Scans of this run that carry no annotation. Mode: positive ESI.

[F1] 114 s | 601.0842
<peaks>
(86.0493; 39)
(118.0267; 7)
(129.0383; 6)
(143.0492; 2)
(171.0317; 19)
(172.0328; 2)
(175.0240; 14)
(176.0276; 2)
(288.0598; 100)
(289.0630; 13)
</peaks>

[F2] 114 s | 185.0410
<peaks>
(85.0395; 5)
(86.0495; 76)
(96.0283; 4)
(97.0362; 4)
(112.0545; 17)
(114.0320; 9)
(140.0382; 14)
(141.0392; 4)
(157.0602; 15)
(185.0398; 100)
</peaks>

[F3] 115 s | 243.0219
<peaks>
(83.9989; 44)
(86.0487; 84)
(87.0531; 5)
(129.0061; 7)
(129.9877; 10)
(141.0304; 5)
(197.0365; 100)
(198.0415; 10)
(225.0182; 58)
(226.0218; 9)
</peaks>

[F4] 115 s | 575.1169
<peaks>
(86.0492; 46)
(171.0302; 18)
(175.0247; 14)
(213.0234; 17)
(216.0234; 8)
(217.0314; 6)
(288.0600; 100)
(289.0649; 15)
(331.0122; 12)
(428.0232; 7)
</peaks>

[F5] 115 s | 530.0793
<peaks>
(86.0492; 49)
(118.0262; 6)
(129.0381; 6)
(171.0311; 19)
(175.0238; 17)
(201.0289; 13)
(288.0599; 100)
(289.0627; 14)
(429.0431; 6)
(526.9703; 5)
</peaks>

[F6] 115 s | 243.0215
<peaks>
(83.9969; 35)
(86.0491; 100)
(87.0503; 4)
(129.9858; 5)
(140.9973; 8)
(197.0367; 86)
(199.0853; 5)
(225.0181; 63)
(226.0219; 17)
(243.0212; 18)
</peaks>

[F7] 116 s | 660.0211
<peaks>
(86.0490; 13)
(132.9956; 16)
(244.0142; 13)
(248.9845; 12)
(277.9967; 18)
(288.0593; 29)
(305.9789; 22)
(390.9668; 13)
(657.0291; 17)
(660.0227; 100)
</peaks>

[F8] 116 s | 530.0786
<peaks>
(86.0491; 66)
(118.0269; 10)
(129.0385; 9)
(171.0301; 19)
(175.0240; 17)
(201.0296; 11)
(229.0095; 4)
(288.0597; 100)
(289.0611; 13)
(429.0393; 5)
</peaks>

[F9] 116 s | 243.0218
<peaks>
(83.9980; 52)
(85.0003; 5)
(86.0489; 89)
(101.9968; 4)
(140.9944; 11)
(197.0362; 100)
(198.0377; 12)
(225.0187; 57)
(226.0258; 7)
(243.0199; 8)
</peaks>

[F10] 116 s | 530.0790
<peaks>
(86.0495; 51)
(118.0262; 7)
(129.0380; 7)
(171.0304; 17)
(175.0244; 21)
(201.0292; 13)
(229.0120; 5)
(288.0598; 100)
(289.0621; 13)
(429.0391; 5)
</peaks>

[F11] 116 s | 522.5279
<peaks>
(86.0492; 100)
(102.0015; 12)
(129.0376; 28)
(147.9897; 22)
(175.0246; 18)
(234.9816; 17)
(242.0369; 11)
(288.0600; 64)
(331.9950; 52)
(332.9959; 11)
</peaks>

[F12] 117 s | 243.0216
<peaks>
(83.9983; 27)
(86.0494; 80)
(113.0130; 2)
(129.0011; 4)
(129.9850; 3)
(140.9954; 3)
(197.0358; 100)
(198.0388; 7)
(225.0190; 71)
(226.0224; 14)
</peaks>

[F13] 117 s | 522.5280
<peaks>
(84.0344; 21)
(86.0491; 100)
(129.0379; 28)
(147.9889; 21)
(171.0319; 20)
(234.9828; 18)
(288.0587; 77)
(331.9937; 75)
(472.0259; 19)
(522.5300; 19)
</peaks>

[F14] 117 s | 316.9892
<peaks>
(83.9983; 26)
(86.0494; 20)
(102.0018; 29)
(116.0106; 17)
(129.9869; 44)
(142.0158; 53)
(147.9874; 100)
(157.9845; 7)
(173.0454; 96)
(201.0300; 28)
</peaks>

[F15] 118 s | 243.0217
<peaks>
(83.9969; 26)
(84.9980; 2)
(86.0490; 74)
(128.9999; 4)
(140.9976; 3)
(141.0304; 4)
(197.0368; 100)
(198.0358; 4)
(225.0184; 71)
(226.0208; 8)
</peaks>

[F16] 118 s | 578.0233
<peaks>
(86.0492; 39)
(119.9867; 34)
(147.9703; 28)
(229.0488; 66)
(288.0603; 100)
(349.9794; 44)
(376.0193; 49)
(428.0182; 29)
(575.0201; 47)
(578.0240; 31)
</peaks>

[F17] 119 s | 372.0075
<peaks>
(83.9981; 34)
(86.0492; 52)
(102.0008; 21)
(129.9858; 15)
(147.0041; 6)
(147.9882; 100)
(148.9880; 6)
(197.0358; 79)
(198.0335; 9)
(225.0204; 18)
</peaks>

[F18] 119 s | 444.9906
<peaks>
(83.9974; 35)
(86.0488; 27)
(102.0014; 78)
(129.9847; 77)
(147.0044; 100)
(240.9681; 14)
(244.0163; 69)
(257.9893; 20)
(288.0573; 25)
(298.9841; 16)
</peaks>

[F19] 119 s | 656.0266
<peaks>
(86.0496; 40)
(132.9952; 23)
(147.0036; 17)
(157.0208; 35)
(171.0302; 23)
(226.9968; 19)
(243.9804; 18)
(288.0602; 97)
(513.0323; 19)
(656.0287; 100)
</peaks>

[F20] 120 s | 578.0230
<peaks>
(119.9871; 74)
(147.9703; 46)
(229.0479; 100)
(245.0147; 26)
(288.0592; 56)
(331.9752; 36)
(349.9782; 99)
(376.0197; 86)
(575.0231; 52)
(578.0226; 68)
</peaks>

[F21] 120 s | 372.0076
<peaks>
(83.9982; 44)
(86.0495; 44)
(102.0013; 38)
(129.9859; 26)
(136.0089; 7)
(147.9878; 100)
(148.9926; 6)
(197.0346; 79)
(225.0188; 21)
(261.0197; 6)
</peaks>

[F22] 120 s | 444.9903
<peaks>
(83.9979; 40)
(86.0490; 23)
(102.0011; 64)
(129.9846; 53)
(147.0047; 100)
(240.9687; 17)
(244.0162; 58)
(257.9917; 22)
(288.0601; 19)
(298.9880; 15)
</peaks>

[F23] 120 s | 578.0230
<peaks>
(119.9871; 73)
(147.9708; 48)
(229.0477; 100)
(331.9756; 29)
(349.9776; 90)
(376.0186; 76)
(428.0176; 18)
(514.0546; 17)
(575.0227; 35)
(578.0230; 67)
</peaks>

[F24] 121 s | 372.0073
<peaks>
(83.9984; 22)
(86.0496; 49)
(102.0010; 44)
(129.9847; 22)
(147.9880; 100)
(148.9896; 10)
(197.0355; 70)
(198.0374; 6)
(225.0171; 22)
(372.0115; 8)
</peaks>

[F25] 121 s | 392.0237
<peaks>
(83.9987; 22)
(84.0337; 100)
(86.0493; 62)
(120.0197; 52)
(129.0373; 45)
(173.0083; 41)
(217.0171; 56)
(243.9857; 16)
(244.0144; 45)
(380.3506; 22)
</peaks>

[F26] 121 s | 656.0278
<peaks>
(86.0491; 14)
(116.0113; 10)
(132.9945; 16)
(157.0206; 21)
(171.0291; 12)
(185.0025; 17)
(288.0617; 46)
(390.9701; 15)
(524.0375; 15)
(656.0273; 100)
</peaks>

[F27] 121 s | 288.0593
<peaks>
(86.0492; 100)
(87.0520; 5)
(118.0262; 9)
(129.0376; 5)
(143.0471; 4)
(171.0309; 25)
(172.0329; 3)
(175.0243; 27)
(176.0268; 2)
(288.0585; 10)
</peaks>

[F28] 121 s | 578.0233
<peaks>
(119.9869; 59)
(130.0220; 16)
(147.9706; 37)
(185.0045; 25)
(229.0482; 100)
(331.9755; 29)
(349.9776; 79)
(376.0178; 63)
(575.0208; 24)
(578.0217; 51)
</peaks>

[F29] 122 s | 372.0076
<peaks>
(83.9977; 26)
(86.0491; 37)
(102.0014; 31)
(129.0410; 6)
(129.9864; 18)
(147.9881; 100)
(148.9880; 6)
(197.0348; 71)
(225.0187; 18)
(233.0193; 7)
</peaks>

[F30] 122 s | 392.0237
<peaks>
(84.0341; 100)
(86.0501; 78)
(102.0012; 36)
(120.0188; 26)
(129.0374; 41)
(129.9848; 23)
(173.0089; 32)
(217.0167; 44)
(244.0180; 35)
(244.9995; 24)
</peaks>

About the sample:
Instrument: maXis
Study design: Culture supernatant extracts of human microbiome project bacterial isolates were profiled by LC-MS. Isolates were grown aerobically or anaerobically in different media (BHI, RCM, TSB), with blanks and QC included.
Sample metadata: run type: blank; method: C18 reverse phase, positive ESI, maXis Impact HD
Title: HMP cultures full set
